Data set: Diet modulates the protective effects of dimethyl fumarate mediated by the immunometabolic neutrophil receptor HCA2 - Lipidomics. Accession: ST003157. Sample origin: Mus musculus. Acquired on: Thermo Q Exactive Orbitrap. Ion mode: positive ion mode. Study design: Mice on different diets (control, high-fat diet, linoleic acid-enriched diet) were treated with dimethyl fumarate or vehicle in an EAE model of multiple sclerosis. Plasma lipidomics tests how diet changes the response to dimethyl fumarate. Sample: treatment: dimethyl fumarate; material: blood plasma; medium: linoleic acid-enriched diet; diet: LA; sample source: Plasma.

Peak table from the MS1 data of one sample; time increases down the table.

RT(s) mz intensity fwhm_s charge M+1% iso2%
391 558.455 7.1e5 10 1 33 -
391 688.418 4.9e5 9 1 41 -
391 756.405 4.4e5 10 1 42 -
391 705.554 2.4e5 10 - - -
391 915.955 2.3e5 21 - - -
391 1059.655 2.1e5 9 - - -
393 690.507 2.2e5 15 1 51 -
396 479.371 7.9e6 10 1 30 5
396 935.753 1.7e6 8 1 63 20
396 592.470 8.3e5 15 1 33 8
396 495.345 4.1e5 11 - - -
396 439.378 3.9e5 10 1 30 -
396 869.914 2.8e5 54 3 126 -
396 900.607 2.6e5 29 3 84 -
396 843.659 2.3e5 12 1 53 -
396 547.357 2.0e5 11 - - -
396 850.536 1.9e5 33 1 62 -
396 732.838 1.9e5 21 - - -
396 886.268 1.8e5 25 - - -
397 594.449 2.8e6 13 1 36 7
397 712.534 1.0e6 8 1 35 9
397 829.558 8.2e5 15 - - -
397 802.538 6.4e5 28 1 47 -
397 756.522 5.5e5 8 1 54 16
397 616.432 5.0e5 13 1 40 -
397 690.552 3.5e5 8 - - -
397 567.438 3.2e5 11 1 37 -
397 510.488 2.5e5 8 - - -
397 547.472 2.4e5 11 1 36 -
397 734.539 2.1e5 10 1 54 -
397 636.497 2.1e5 15 1 37 -
399 717.555 3.5e6 12 1 42 11
399 739.536 1.0e6 12 - - -
399 447.344 5.6e5 21 1 24 -
399 855.239 1.9e5 48 1 70 -
401 620.492 1.4e6 10 1 38 -
401 664.456 4.5e5 12 1 45 -
401 642.474 4.0e5 10 - - -
401 602.481 3.7e5 10 1 42 -
401 703.153 1.9e5 19 3 79 -
401 840.898 1.8e5 38 1 37 -
402 566.454 1.2e6 19 1 31 7
402 740.525 8.4e5 8 1 49 14
402 835.903 1.8e5 19 3 139 -
404 1261.764 1.1e6 12 1 64 25
404 1283.746 6.5e5 12 1 64 27
404 588.436 2.1e5 19 1 37 -
406 469.329 5.4e5 11 1 33 -
406 693.527 2.6e5 11 - - -
407 878.570 4.3e6 15 1 56 18
407 722.533 1.2e6 29 - - -
407 854.494 5.5e5 10 1 63 -
407 844.606 4.5e5 13 1 48 16
407 876.477 4.2e5 10 1 62 -
407 898.458 2.8e5 8 1 62 -
407 1023.701 2.6e5 16 2 99 -
407 821.896 2.4e5 30 - - -
407 855.907 1.9e5 46 - - -
409 832.512 2.3e6 12 1 46 21
409 900.552 8.0e5 14 1 51 16
409 647.503 6.4e5 12 1 42 -
409 806.886 5.3e5 27 - - -
409 821.560 4.1e5 14 - - -
409 599.428 3.8e5 10 - - -
409 744.515 2.9e5 17 - - -
409 866.589 2.0e5 15 - - -
412 803.596 4.5e5 16 - - -
412 758.538 3.2e5 10 - - -
412 1001.686 3.1e5 21 2 130 -
412 841.231 2.4e5 35 - - -
412 716.522 2.3e5 31 - - -
412 732.524 2.2e5 10 - - -
412 870.919 1.9e5 37 - - -
413 1372.060 4.8e6 10 1 76 -
413 728.522 4.5e6 20 1 42 -
413 765.512 4.5e6 13 1 42 11
413 638.451 2.4e6 13 1 34 8
413 713.498 2.0e6 13 1 47 -
413 750.503 1.1e6 16 1 44 -
413 901.486 8.6e5 10 1 39 -
413 868.507 7.6e5 13 1 66 -
413 755.486 5.9e5 13 - - -
413 782.501 5.5e5 13 - - -
413 791.876 5.1e5 21 3 128 -
413 969.473 4.9e5 10 1 56 -
413 1042.526 4.3e5 10 1 59 -
413 1064.510 4.1e5 10 - - -
413 469.364 3.8e5 18 - - -
413 979.672 3.6e5 21 2 168 -
413 817.642 3.0e5 12 - - -
413 915.503 2.5e5 10 - - -
413 757.483 2.2e5 10 - - -
413 831.559 2.0e5 18 - - -
413 818.491 1.9e5 10 - - -
416 800.518 9.1e6 16 1 47 -
416 822.562 1.4e6 29 1 57 -
416 657.532 1.1e6 13 1 54 -
416 675.603 1.1e6 13 - - -
416 675.591 7.4e5 13 - - -
416 512.466 6.9e5 18 1 31 -
416 816.493 4.0e5 13 - - -
416 807.219 4.0e5 19 - - -
416 675.620 3.8e5 10 - - -
416 849.580 3.5e5 27 - - -
416 694.536 3.3e5 13 - - -
416 809.587 2.6e5 13 - - -
416 1037.461 2.3e5 10 - - -
416 768.863 2.1e5 13 - - -
416 959.445 2.0e5 13 - - -
416 847.564 1.9e5 24 - - -
419 783.590 6.3e6 11 1 51 15
419 788.545 3.8e6 11 1 51 -
419 772.547 3.6e6 18 1 42 -
419 810.527 2.9e6 16 1 53 13
419 480.277 2.7e6 11 - - -
419 766.564 1.7e6 11 1 53 -
419 498.287 1.4e6 11 - - -
419 794.528 1.2e6 16 1 44 -
419 1375.019 1.1e6 9 1 62 -
419 770.530 9.2e5 21 1 46 -
419 1535.876 7.0e5 9 - - -
419 844.546 2.4e5 18 - - -
422 608.463 3.7e6 14 1 48 -
422 748.547 2.4e6 17 1 42 -
422 1210.810 1.8e6 12 1 97 33
422 678.444 1.0e6 17 - - -
422 777.200 8.3e5 17 1 39 -
422 1377.981 6.4e5 14 - - -
422 777.868 5.7e5 19 - - -
422 742.538 4.5e5 17 - - -
422 836.467 2.7e5 32 - - -
425 1394.774 7.7e6 12 1 69 30
425 705.552 6.0e6 20 1 41 9
425 1389.819 5.6e6 12 1 88 33
425 798.562 4.9e6 23 1 44 -
425 768.474 2.2e6 17 1 42 -
425 944.536 1.1e6 15 1 47 -
425 716.460 1.0e6 17 1 47 -
425 1416.755 7.5e5 15 - - -
425 762.525 6.9e5 17 3 128 -
425 641.414 5.8e5 17 1 38 -
425 1356.003 5.6e5 12 - - -
425 892.523 5.6e5 12 - - -
425 1504.026 5.3e5 12 1 67 -
425 1355.783 4.6e5 12 - - -
425 808.511 3.5e5 17 - - -
425 846.560 3.4e5 57 - - -
425 1134.771 3.0e5 12 2 107 -
425 1501.065 2.6e5 16 1 108 -
428 791.526 3.1e6 14 1 39 -
428 874.555 2.5e6 20 1 44 -
428 739.512 1.9e6 14 1 44 -
428 1401.038 1.7e6 11 1 77 -
428 1424.089 1.6e6 9 1 81 51
428 894.521 1.5e6 20 1 37 -
428 727.534 1.3e6 11 - - -
428 664.465 1.3e6 14 1 36 -
428 820.544 1.2e6 25 - - -
428 776.574 1.0e6 32 - - -
428 896.534 9.4e5 14 - - -
428 1577.099 8.3e5 12 1 81 -
428 683.546 7.5e5 11 1 45 -
428 1527.080 7.4e5 11 1 95 -
428 842.508 4.3e5 20 1 72 -
428 957.657 3.6e5 23 2 117 -
428 760.584 3.5e5 80 1 56 -
428 936.146 3.1e5 17 - - -
428 783.496 1.8e5 11 - - -
431 719.567 1.1e6 14 1 51 -
431 1427.048 1.0e6 11 1 97 53
431 747.849 8.9e5 20 3 112 -
431 859.518 7.1e5 26 1 59 -
431 742.476 6.5e5 17 1 49 -
431 1090.745 4.8e5 11 1 63 -
431 656.461 4.2e5 11 - - -
431 667.429 3.7e5 11 - - -
431 763.528 3.4e5 22 - - -
431 913.626 3.1e5 17 2 81 -
431 781.497 3.0e5 11 - - -
431 1112.756 2.6e5 11 2 172 -
431 959.121 2.6e5 20 2 75 -
433 794.491 1.9e6 17 1 38 10
433 634.479 1.7e6 17 1 32 -
433 1477.067 1.3e6 14 1 80 43
433 1153.719 1.1e6 11 - - -
433 1430.834 1.1e6 8 - - -
433 1169.712 1.1e6 14 1 82 27
433 733.174 8.9e5 21 3 111 -
433 1458.046 6.4e5 11 1 81 -
433 1580.064 5.9e5 14 1 97 -
433 863.552 3.4e5 11 - - -
433 788.516 2.5e5 14 - - -
436 844.505 4.6e6 15 1 45 -
436 792.493 1.7e6 18 1 38 -
436 1105.695 1.5e6 11 1 55 -
436 1530.048 1.3e6 11 1 86 -
436 1083.711 8.9e5 11 - - -
436 654.529 8.0e5 12 - - -
436 1480.030 6.3e5 11 1 96 -
436 912.493 5.9e5 11 - - -
